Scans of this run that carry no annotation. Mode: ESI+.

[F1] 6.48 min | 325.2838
strong (>30%): 184.0688 186.1030 238.2497 266.1629 325.2803
medium (5-30%): 104.1085 112.0383 123.1148 135.1146 152.0651 194.1437 198.1030 208.0912 210.0971 223.1021 224.1169 233.0314 236.1231 237.1308 239.2586 240.0955 264.2262 264.2614 267.1636 293.2152 294.1626 307.2753 308.2727

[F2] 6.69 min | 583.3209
strong (>30%): 155.0090 184.0706
medium (5-30%): 95.0810 98.9829 111.0999 135.0068 144.0678 177.0004 195.0075 267.2710 341.3033 342.3077
weak (<5%): 97.0925 104.1048 111.1197 116.9956 137.0471 140.0337 146.1003 156.0167 191.0316 255.1535 264.2636 279.1077 302.1427 343.3264 390.3147 459.2484

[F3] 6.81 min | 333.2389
strong (>30%): 333.2356
medium (5-30%): 96.0827 105.0696 121.0514 133.0916 152.0912 159.0797 172.1214 173.0955 192.1527 211.0119 215.1433 253.1751 300.1978 331.3168

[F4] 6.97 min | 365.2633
strong (>30%): 365.2632
medium (5-30%): 107.0843 121.0985 131.0823 137.0569 139.0676 161.1293 179.0769 317.1806 363.1966 363.2483
weak (<5%): 115.9730 125.0895 125.8754 143.0861 145.1016 154.0956 157.1040 178.1674 184.0653 197.1463 233.1254 248.2113 255.0985 324.2995 334.9142 336.1858 363.3262

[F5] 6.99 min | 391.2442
strong (>30%): 349.2005 391.2412
medium (5-30%): 147.1154 184.0721 350.2148 389.2618
weak (<5%): 109.0677 110.0559 125.0941 129.0988 137.0652 160.0721 195.0901 215.1013 225.0480 241.9643 295.0612 325.2789 331.1976 341.6509 349.1161 350.1909 351.1385 389.2067

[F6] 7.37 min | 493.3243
strong (>30%): 184.0721 493.3253
medium (5-30%): 104.1043
weak (<5%): 107.0861 124.9992 163.0760 182.1308 184.0129 185.0684 196.0669 283.2415 313.2777 341.3149 478.3302

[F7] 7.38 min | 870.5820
strong (>30%): 184.0724 687.5140 811.5120
medium (5-30%): 146.9825 185.0734 685.5057 688.5050 689.5204 809.5010 812.5084 813.4921 870.5788
weak (<5%): 104.1065 184.0219 403.3237 686.4947 687.3964 688.4497 690.5385 810.4842 812.4163 814.4800 814.5227 868.5082 868.5652

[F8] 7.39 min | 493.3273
strong (>30%): 184.0732 493.3246
medium (5-30%): 104.1050 124.9971
weak (<5%): 147.1145 182.1321 185.0794 313.2512 313.2761 478.3220

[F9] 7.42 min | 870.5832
strong (>30%): 184.0724 687.5137
medium (5-30%): 185.0764 685.5026 688.5236 809.4911 810.4998 811.5189 812.4947 868.5636 870.5796
weak (<5%): 138.0541 146.9857 184.0251 341.3040 686.4413 686.5077 689.5229 691.5001 813.4928 814.5583

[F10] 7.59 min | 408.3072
strong (>30%): 184.0744 250.1762
medium (5-30%): 108.0250 121.0962 124.9972 136.0720 150.0903 178.1216 184.0435 185.0783 193.1374 206.1461 214.1428 251.1797 264.2565 266.1530 283.2490 338.2116 355.1890 406.3438
weak (<5%): 107.0788 175.1183 302.1169

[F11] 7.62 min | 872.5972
strong (>30%): 184.0729 689.5320 690.5336 813.5235 814.5304 872.5984
medium (5-30%): 687.5154 688.5151 691.5256 811.5108 812.5145 815.5216 870.5742
weak (<5%): 146.9791 685.4976 686.4991 692.5177 700.4536 814.3748 816.5313

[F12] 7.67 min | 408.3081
strong (>30%): 184.0715 250.1741
medium (5-30%): 99.0412 108.0160 123.0760 123.1150 124.9964 150.0859 152.0630 159.0649 164.1007 175.1459 178.1173 179.1177 185.0532 191.1056 192.1370 194.1225 206.1479 221.1854 251.1776 264.2663 266.1732 313.2795 321.2061 362.2554 376.3238
weak (<5%): 151.1147

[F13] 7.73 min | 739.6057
strong (>30%): 184.0721 381.2962
medium (5-30%): 185.0779 186.0775 382.3010
weak (<5%): 146.9769 383.3039

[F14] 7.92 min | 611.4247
strong (>30%): 611.4245
medium (5-30%): 184.0715
weak (<5%): 125.0077 136.0366 139.0509 176.1373 185.0606 186.0753 187.0082 201.0309 201.0653 211.1436 214.0897 252.2670 264.2554 282.2740 283.2603 301.1075 312.0260 336.9242 402.2911 478.3226 520.2184 543.4064 592.4300 609.2930 609.3977 609.5159

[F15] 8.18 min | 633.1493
strong (>30%): 633.1515
medium (5-30%): 223.0645 225.0446 264.2678 285.0062 287.0056 299.0567 301.0538 356.0680 357.0659
weak (<5%): 224.0641 226.0402 227.0406 250.2527 283.0456 286.0137 300.0631 302.0593 303.0193 304.0229 355.0696 358.0673 359.0318 360.0242 361.0261 373.0945 375.0802 431.0819

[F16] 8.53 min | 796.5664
strong (>30%): 184.0719
medium (5-30%): 146.9799 613.4929 614.4875 615.4954 737.4819 739.4935 796.5690
weak (<5%): 164.9922 185.0743 361.2716 591.5375 592.5240 611.4647 738.4911

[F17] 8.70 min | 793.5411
strong (>30%): 146.9800 184.0713 542.4871 613.5004 666.4832 725.5558
medium (5-30%): 185.0748 543.4918 591.5359 611.4754 614.4620 614.5087 667.4888 668.4988 726.5606 735.4581 737.5012 738.5203 790.5247 791.5424
weak (<5%): 542.3757 592.5124 592.5461 667.3770 723.4927 727.5594 735.4185 782.5519

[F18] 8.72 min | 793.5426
strong (>30%): 146.9805 184.0721 542.4894 613.4939 666.4807 725.5533
medium (5-30%): 185.0744 542.4207 543.4883 591.5397 611.4686 614.5231 667.4816 726.5623 737.5093 738.5007 790.5327
weak (<5%): 95.0826 164.9918 544.4877 592.5217 614.4560 668.4326 668.4732 727.5617 736.4644 737.3981 791.5496

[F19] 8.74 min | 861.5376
strong (>30%): 146.9800 184.0725 542.4903 543.4930 666.4850 667.4792 725.5551
medium (5-30%): 146.9457 164.9918 184.0335 542.3411 544.5014 613.5226 619.4636 666.3876 668.4632 725.4572 726.5520 727.5645 737.4520 737.4957 790.5244 796.5406 796.5825 802.5207 808.5744 858.1517 859.1881

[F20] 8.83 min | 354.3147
strong (>30%): 354.3135
medium (5-30%): 144.0795 184.0720 264.2668
weak (<5%): 95.0826 99.0525 124.9990 143.0741 144.0423 145.0871 156.0804 184.0184 185.0748 212.1124 212.1395 256.2604 264.2071 265.2366 265.2648 266.2763

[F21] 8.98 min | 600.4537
strong (>30%): 532.4706 533.4722
medium (5-30%): 171.0767 186.0504 200.9473 533.3935 534.4702
weak (<5%): 190.9210 270.9806 356.3063 532.3478 533.1887

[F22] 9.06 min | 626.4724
strong (>30%): 558.4816 559.4832
medium (5-30%): 216.9161 226.9630 373.2378 559.4055 560.4921 623.0321 623.4559 624.0400 624.4519
weak (<5%): 193.0896 226.9419 237.1368 283.2768 345.2361 369.2056 558.3376 560.2708 578.4982 579.5369 581.4606 622.9730 624.5361

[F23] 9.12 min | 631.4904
strong (>30%): 349.2322 629.4788 631.4935
medium (5-30%): 145.0946 158.9710 184.0721 193.1633 201.1273 215.0940 226.9577 235.1312 273.1721 286.0077 301.0535 312.0539 313.2739 317.1997 350.2345 357.0675 373.2269 375.2353 521.3531 560.5002 561.2683 585.5301 602.4605 629.3727 629.5880

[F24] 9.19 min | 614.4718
strong (>30%): 546.4838 547.4847
medium (5-30%): 333.2360 548.4863
weak (<5%): 109.1074 145.0975 163.1553 273.1688 283.2609 284.2346 333.2000 546.3466 547.3937 548.4384 612.5378

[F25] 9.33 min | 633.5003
strong (>30%): 349.2281 631.4847 633.5057
medium (5-30%): 121.0611 147.0836 158.9670 164.9196 209.0504 209.0864 209.1152 226.9514 260.2385 283.2600 300.0299 301.2243 309.2668 319.2125 331.2200 347.1877 347.2138 350.2399 351.2492 499.3534 561.5018 562.5107 563.5247 630.3742 631.3635

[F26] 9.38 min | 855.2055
strong (>30%): 855.2065
medium (5-30%): 184.0710 299.0575 300.0612 355.0695 356.0689 357.0634 359.0283
weak (<5%): 167.0529 223.0651 224.0577 225.0481 226.0436 239.0956 285.0084 286.0029 301.0587 303.0208 305.0148 360.0277 361.0247 372.1039 373.0912 429.0894 430.0641 431.0825 560.5051 561.4788

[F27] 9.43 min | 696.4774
strong (>30%): 560.5012 561.5056
medium (5-30%): 264.2682 562.5134
weak (<5%): 184.0784 252.2679 265.2695 282.2812 560.2771 560.3596 561.3384 562.4739 563.5126

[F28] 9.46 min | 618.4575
strong (>30%): 560.4922 561.5013
medium (5-30%): 477.9955 540.0012 558.0204 562.5125 615.4918 616.4813
weak (<5%): 124.1190 189.9657 206.9600 226.9540 269.9415 317.1854 331.9546 334.2335 364.2509 393.9590 427.3655 475.9741 477.9552 546.4693 548.4857 560.3798 563.5024 615.4304 616.5593

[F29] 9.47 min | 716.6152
strong (>30%): 716.6155
medium (5-30%): 164.9201 176.0643 184.0725 560.5074 561.5109 586.5182 587.5096 713.5486
weak (<5%): 164.9034 184.0457 226.9549 325.2195 355.0465 397.3109 410.2619 435.1789 462.2349 560.4694 603.4750 647.4249 714.5395 714.5779

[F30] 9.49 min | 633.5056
strong (>30%): 349.2328 633.5055
medium (5-30%): 350.2364 561.4858 562.4647 562.5131 631.4966
weak (<5%): 158.9580 226.9531 237.1473 249.1568 264.2612 278.2331 309.2600 336.2686 351.2244 371.0784 563.4594 563.4996 586.5472 630.4757

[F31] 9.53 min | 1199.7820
strong (>30%): 1199.7808
medium (5-30%): 226.9502 563.2198 785.3372 1197.7621
weak (<5%): 158.9635 203.1090 488.8589 675.3792 725.5580 778.5021 802.5151 803.5470 822.4823 828.5554 899.5107 900.6222

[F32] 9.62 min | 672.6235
strong (>30%): 672.6183
medium (5-30%): 670.5905
weak (<5%): 135.0066 141.1297 184.0690 264.2809 283.2227 283.2662 322.3099 336.2937 562.5165 578.3459 606.5406 613.5454 657.4963 670.5099

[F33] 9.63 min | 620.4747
strong (>30%): 540.0071 562.5138 563.5159
medium (5-30%): 131.0820 216.9242 253.2775 291.9459 297.2630 331.9578 333.9353 393.9691 398.9695 413.9736 415.9630 416.9828 455.9710 475.9940 477.9456 477.9831 558.0108 560.4268 560.5135 561.4348 562.4297 564.5159 617.5248 618.5035 618.5718

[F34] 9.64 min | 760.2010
strong (>30%): 184.0724
medium (5-30%): 185.0759 223.0603 299.0587 355.0639
weak (<5%): 124.9940 146.9793 186.0733 224.0549 225.0459 285.0003 297.0736 300.0684 301.0510 356.0713 357.0552 359.0062 359.0303 371.0832 372.0969 373.0802 429.0817 562.5081

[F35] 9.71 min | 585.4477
strong (>30%): 585.4447
medium (5-30%): 134.9988 136.0984 166.9097 201.1711 252.2743 291.1178 333.1696 530.3898 534.5364 582.5630 583.4272

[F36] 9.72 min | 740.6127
strong (>30%): 672.6244 673.6303
medium (5-30%): 184.0714 672.4799 673.5372 674.6196
weak (<5%): 117.0454 134.9976 146.9803 177.0101 218.9683 226.9419 270.9752 341.3063 439.3253 459.2489 674.4878 738.4635

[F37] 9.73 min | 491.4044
strong (>30%): 491.4095
medium (5-30%): 158.9578 216.9120 216.9289 362.2675
weak (<5%): 156.0671 488.2848

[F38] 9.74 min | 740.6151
strong (>30%): 672.6270 673.6342
medium (5-30%): 184.0679 200.9499 674.6348
weak (<5%): 135.0020 270.9509 333.1404 448.9839 461.2534 491.4042 504.9775 544.2733 628.5872 672.4778 673.2950 673.4796 674.5662 675.6013 678.1276

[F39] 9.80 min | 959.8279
strong (>30%): 491.4082 492.4096
medium (5-30%): 146.9741 216.9195 226.9336 226.9525 352.8893 493.4169 756.5591 763.4807 778.5438 822.5894
weak (<5%): 167.0669 218.9280 270.9749 491.3047 491.8610 569.4186 640.4947 725.5700 752.5062 764.4785 777.5977 822.5255 823.4642 823.6198 824.5787 839.6767

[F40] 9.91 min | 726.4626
strong (>30%): 685.4326 686.4362
medium (5-30%): 588.5317 687.4417
weak (<5%): 589.5281

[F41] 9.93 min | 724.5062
strong (>30%): 588.5304 685.4338 686.4377
medium (5-30%): 589.5344
weak (<5%): 542.4917 590.5305 686.2873 687.4407

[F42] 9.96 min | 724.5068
strong (>30%): 588.5300 589.5308 685.4340 686.4394
medium (5-30%): 590.5263 687.4349
weak (<5%): 542.4855 666.4825 667.4924

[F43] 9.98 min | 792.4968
strong (>30%): 158.9635 226.9505 588.5305
medium (5-30%): 146.9819 184.0723 225.1109 542.4911 589.5363 590.5366 613.5072 790.5063
weak (<5%): 158.8608 158.9164 159.9631 186.0788 226.8902 256.9644 476.3499 495.2741 551.3343 588.4066 607.4764 663.4732 666.4648 725.5579 726.5250 737.4645 737.5203

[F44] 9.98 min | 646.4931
strong (>30%): 588.5347 589.5381
medium (5-30%): 164.9161 264.2725 282.2756 588.4552 643.5601 644.5601
weak (<5%): 255.1331 267.2349 404.2081 576.4513 576.5352 578.5401 588.3927 589.4288

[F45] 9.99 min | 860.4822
strong (>30%): 158.9639 226.9499
medium (5-30%): 294.9411 588.5244
weak (<5%): 227.9567 542.4846 589.5244 589.5613 666.4809

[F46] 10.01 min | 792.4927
strong (>30%): 158.9623 226.9469 588.5351
medium (5-30%): 146.9797 159.9706 184.0705 184.9831 225.1087 542.4452 542.4852 543.4936 588.4467 589.5354 591.5090 591.5452 607.3865 607.4691 608.4753 613.4795 613.5257 666.3956 666.4840 667.4839 725.4572 725.5568 790.4924 790.5475
weak (<5%): 216.9181

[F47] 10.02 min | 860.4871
strong (>30%): 158.9648 226.9516
medium (5-30%): 146.9790 226.9038 227.9547 294.9155 542.4964 588.5327 666.4653 725.5607
weak (<5%): 135.0016 184.0743 198.1320 198.1813 200.9500 216.9119 228.9604 338.1506 339.2768 589.5369 667.4391 731.4067 737.5305 789.5388 790.5248 794.4778 796.5914 857.7661

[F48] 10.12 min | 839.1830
strong (>30%): 839.1775
medium (5-30%): 146.9835 184.0714 225.0494 226.9528 285.0075 299.0661 300.0586 355.0396 355.0703 356.0695 357.0734 362.9291 375.0760 430.0876 430.9169 596.4589 652.5019 652.5542 652.5866 653.6089 654.6084 770.5855 776.6013 777.5325 782.5223 835.5690 837.5733

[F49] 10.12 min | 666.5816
strong (>30%): 311.2953 666.5845
medium (5-30%): 158.9667 200.9467 226.9507 260.9583 283.2691 312.3020 325.2098 485.3394 485.3745 486.3893 495.2749 602.4336 602.4954 602.5547
weak (<5%): 216.9199 226.9302 267.0854 270.9849 294.9477 304.1635 309.2905 310.2823 648.5748 663.4598 664.4246

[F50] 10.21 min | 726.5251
strong (>30%): 590.5495 591.5461 685.4423
medium (5-30%): 146.9840 184.0719 542.4926 543.4871 588.5237 592.5605 602.5352 602.5703 666.4872 686.4357
weak (<5%): 164.9897 226.9498 315.0067 542.3832 589.5289 591.3958 593.5386 603.5561 660.5829 661.5825 666.4347 667.4997 668.4942 685.3384 687.4306

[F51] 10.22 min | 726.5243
strong (>30%): 590.5495 591.5484 685.4371
medium (5-30%): 184.0736 542.4923 543.4818 588.5115 589.5436 591.4283 592.5303 660.5872 666.4158 666.4791 685.3140 686.4386
weak (<5%): 135.0018 146.9798 226.9558 590.2811 590.3272 590.3691 602.5248 602.5590 603.5383 667.4879 687.3910 687.4418 724.5633

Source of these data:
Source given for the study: animalia
Acquired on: maXis
Preparation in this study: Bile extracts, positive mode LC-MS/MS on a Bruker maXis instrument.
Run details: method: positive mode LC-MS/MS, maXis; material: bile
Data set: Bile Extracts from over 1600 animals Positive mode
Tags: Bile Acids, Animals, Bile Salts
Accession: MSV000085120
